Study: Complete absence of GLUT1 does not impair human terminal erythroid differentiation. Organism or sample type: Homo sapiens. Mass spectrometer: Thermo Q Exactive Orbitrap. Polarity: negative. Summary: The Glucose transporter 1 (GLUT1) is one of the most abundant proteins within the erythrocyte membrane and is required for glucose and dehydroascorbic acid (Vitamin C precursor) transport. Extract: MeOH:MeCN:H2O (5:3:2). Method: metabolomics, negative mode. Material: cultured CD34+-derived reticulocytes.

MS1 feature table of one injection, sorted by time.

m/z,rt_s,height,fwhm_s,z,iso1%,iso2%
492.0762,33,2.8e4,2,-,-,-
567.0514,33,2.7e4,4,-,-,-
563.0674,33,2.3e4,3,-,-,-
599.0179,33,2.3e4,2,-,-,-
176.9254,33,2.3e4,2,-,-,-
536.0681,33,2.2e4,4,-,-,-
605.0722,33,2.2e4,4,-,-,-
158.0240,33,1.8e4,3,-,-,-
146.0234,33,1.6e4,14,-,-,-
766.0179,33,1.4e4,4,-,-,-
508.9860,33,1.4e4,2,-,-,-
372.9664,33,1.4e4,2,-,-,-
470.0580,33,1.0e4,1,-,-,-
261.0724,34,6.4e4,4,-,-,-
246.9410,34,5.4e4,5,-,-,-
236.0228,34,2.9e4,4,-,-,-
554.9916,34,1.2e4,3,-,-,-
138.9692,34,1.1e4,4,-,-,-
301.5308,34,1.1e4,3,-,-,-
268.9735,34,5.3e4,3,-,-,-
326.9789,34,3.7e4,2,-,-,-
388.9439,34,3.5e4,6,-,-,-
384.9109,34,3.0e4,3,-,-,-
344.9179,34,2.4e4,4,-,-,-
594.0041,34,2.1e4,5,-,-,-
494.0465,34,1.9e4,4,-,-,-
200.9524,34,1.7e4,3,-,-,-
130.0494,34,1.6e4,2,-,-,-
366.9596,34,4.7e4,2,-,-,-
429.0198,34,4.1e4,3,-,-,-
405.9823,34,3.4e4,2,-,-,-
487.0995,34,3.3e4,3,-,-,-
309.5063,34,3.0e4,3,-,-,-
447.0322,34,2.9e4,2,-,-,-
72.9914,34,2.5e4,2,-,-,-
704.0503,34,2.4e4,2,-,-,-
519.0516,34,2.3e4,3,-,-,-
435.1184,34,2.2e4,3,-,-,-
352.9679,34,2.0e4,3,-,-,-
136.9630,34,1.8e4,5,-,-,-
95.9507,34,1.5e4,2,-,-,-
359.0043,34,1.5e4,2,-,-,-
415.0345,34,1.5e4,1,-,-,-
599.8809,34,1.4e4,2,-,-,-
603.9657,35,5.6e4,2,-,-,-
99.9241,35,5.5e4,3,-,-,-
113.9350,35,5.0e4,2,-,-,-
275.0078,35,4.9e4,3,-,-,-
318.0939,35,4.4e4,3,-,-,-
303.0943,35,4.3e4,2,-,-,-
180.8584,35,4.1e4,2,-,-,-
205.0345,35,4.0e4,2,-,-,-
488.8766,35,3.5e4,1,-,-,-
224.8654,35,3.4e4,1,-,-,-
387.0102,35,3.4e4,2,-,-,-
454.9760,35,3.3e4,2,-,-,-
533.1047,35,3.2e4,2,-,-,-
303.0832,35,3.2e4,2,-,-,-
387.1172,35,3.1e4,2,-,-,-
308.9779,35,3.1e4,5,-,-,-
326.9886,35,2.9e4,2,-,-,-
177.8588,35,2.8e4,2,-,-,-
380.0151,35,2.6e4,5,-,-,-
149.0079,35,2.6e4,3,-,-,-
80.9635,35,2.5e4,2,-,-,-
188.0555,35,2.5e4,2,-,-,-
174.8597,35,2.4e4,2,-,-,-
460.1794,35,2.2e4,2,-,-,-
743.0712,35,2.2e4,5,-,-,-
840.0438,35,2.1e4,2,-,-,-
408.1077,35,2.1e4,3,-,-,-
97.9579,35,2.0e4,4,-,-,-
399.0093,35,1.8e4,3,-,-,-
148.9901,35,1.6e4,2,-,-,-
282.0200,35,1.6e4,4,-,-,-
152.9850,35,1.5e4,2,-,-,-
417.0209,35,1.4e4,3,-,-,-
274.1042,35,6.2e4,2,-,-,-
683.0530,35,5.7e4,2,-,-,-
178.9390,35,5.7e4,2,-,-,-
391.0944,35,5.0e4,2,-,-,-
284.9778,35,4.6e4,2,-,-,-
431.0358,35,4.3e4,2,-,-,-
178.8832,35,4.2e4,2,-,-,-
272.0538,35,3.9e4,1,-,-,-
226.9955,35,3.4e4,3,-,-,-
258.0614,35,3.3e4,2,-,-,-
343.0198,35,3.2e4,2,-,-,-
234.0613,35,2.8e4,2,-,-,-
284.9684,35,2.2e4,3,-,-,-
378.0974,35,2.1e4,1,-,-,-
523.9989,35,1.7e4,2,-,-,-
197.8940,35,1.4e4,2,-,-,-
625.9480,35,5.8e4,2,-,-,-
175.0349,35,3.4e4,2,-,-,-
158.0446,35,3.4e4,2,-,-,-
254.9129,35,3.2e4,1,-,-,-
280.4501,35,3.2e4,2,-,-,-
168.0418,35,3.1e4,1,-,-,-
378.9808,35,2.9e4,2,-,-,-
260.0885,35,2.9e4,2,-,-,-
450.1184,35,2.7e4,2,-,-,-
201.0509,35,1.6e4,2,-,-,-
176.0553,36,6.1e4,1,-,-,-
142.9716,36,5.9e4,1,-,-,-
70.9444,36,5.8e4,1,-,-,-
193.0344,36,4.8e4,2,-,-,-
232.0820,36,4.6e4,1,-,-,-
140.9745,36,3.9e4,1,-,-,-
195.9751,36,3.9e4,1,-,-,-
87.9709,36,3.4e4,1,-,-,-
162.0185,37,4.2e4,4,-,-,-
401.9906,37,6.8e4,1,-,-,-
316.8507,37,6.8e4,2,-,-,-
250.8602,37,6.5e4,2,-,-,-
272.0887,37,5.3e4,3,-,-,-
246.8941,37,5.2e4,1,-,-,-
255.2329,37,6.6e4,2,-,-,-
436.9697,37,6.5e4,1,-,-,-
75.0071,37,6.5e4,4,-,-,-
350.0401,37,5.9e4,1,-,-,-
571.1084,37,5.3e4,3,-,-,-
254.9259,37,5.1e4,2,-,-,-
422.9371,37,5.1e4,2,-,-,-
392.9087,37,5.0e4,1,-,-,-
370.8612,37,4.7e4,1,-,-,-
134.0458,37,4.6e4,4,-,-,-
200.9536,37,4.6e4,1,-,-,-
438.9669,37,4.5e4,2,-,-,-
474.9132,37,4.3e4,1,-,-,-
461.0527,38,6.5e4,1,-,-,-
379.0113,38,6.5e4,1,-,-,-
623.1172,38,6.4e4,1,-,-,-
504.9959,38,5.9e4,1,-,-,-
336.9472,38,5.5e4,5,-,-,-
393.0270,38,5.5e4,2,-,-,-
235.0753,38,4.8e4,1,-,-,-
98.0231,38,4.5e4,1,-,-,-
394.9058,38,4.3e4,1,-,-,-
529.0403,38,3.9e4,1,-,-,-
581.0150,38,3.5e4,2,-,-,-
146.0234,38,3.4e4,2,-,-,-
430.9688,38,6.8e4,5,-,-,-
537.0720,38,6.0e4,2,-,-,-
190.0169,38,5.6e4,1,-,-,-
212.0645,38,5.5e4,2,-,-,-
579.1751,38,5.4e4,1,-,-,-
565.1030,38,5.0e4,1,-,-,-
364.9396,38,4.7e4,4,-,-,-
444.9847,38,4.5e4,4,-,-,-
172.0136,38,4.5e4,1,-,-,-
499.0120,38,3.5e4,2,-,-,-
485.0588,38,3.5e4,2,-,-,-
416.9533,38,5.8e4,6,-,-,-
512.9717,38,4.4e4,5,-,-,-
378.9554,38,3.6e4,3,-,-,-
350.9453,38,2.4e4,2,-,-,-
460.8962,38,2.0e4,3,-,-,-
132.0111,39,3.8e4,1,-,-,-
258.0562,39,2.6e4,1,-,-,-
138.0547,39,6.6e4,1,-,-,-
116.0702,39,4.4e4,1,-,-,-
87.0435,39,1.2e4,3,-,-,-
364.8775,39,1.0e4,3,-,-,-
312.8642,40,1.4e4,3,-,-,-
404.9343,40,1.9e4,5,-,-,-
352.9212,40,1.2e4,4,-,-,-
293.0117,40,9.7e3,4,-,-,-
402.9375,41,4.4e4,6,-,-,-
240.9283,41,4.1e4,10,-,-,-
388.9220,41,3.4e4,7,-,-,-
498.9563,41,3.2e4,5,-,-,-
336.9086,41,2.7e4,7,-,-,-
566.9437,41,2.5e4,4,-,-,-
308.9159,41,2.4e4,10,-,-,-
552.9280,41,2.1e4,4,-,-,-
456.9096,41,2.0e4,7,-,-,-
374.9063,41,2.0e4,8,-,-,-
582.9180,41,1.9e4,4,-,-,-
568.9019,41,1.7e4,5,-,-,-
115.9192,41,1.7e4,3,-,-,-
472.8833,41,1.4e4,7,-,-,-
664.9213,41,1.2e4,3,-,-,-
678.9358,41,1.1e4,4,-,-,-
568.9406,41,1.0e4,2,-,-,-
554.9251,41,1.0e4,3,-,-,-
442.8938,41,9.5e3,8,-,-,-
306.9554,41,9.2e3,7,-,-,-
267.9663,41,8.4e3,4,-,-,-
406.8929,41,7.7e3,6,-,-,-
322.9314,41,4.0e4,6,-,-,-
484.9404,41,3.6e4,5,-,-,-
210.0070,41,2.8e4,6,-,-,-
580.9593,41,2.5e4,4,-,-,-
418.9115,41,1.8e4,7,-,-,-
596.9333,41,1.7e4,5,-,-,-
648.9466,41,1.6e4,4,-,-,-
524.8967,41,1.6e4,6,-,-,-
610.9489,41,1.5e4,4,-,-,-
554.8863,41,1.5e4,5,-,-,-
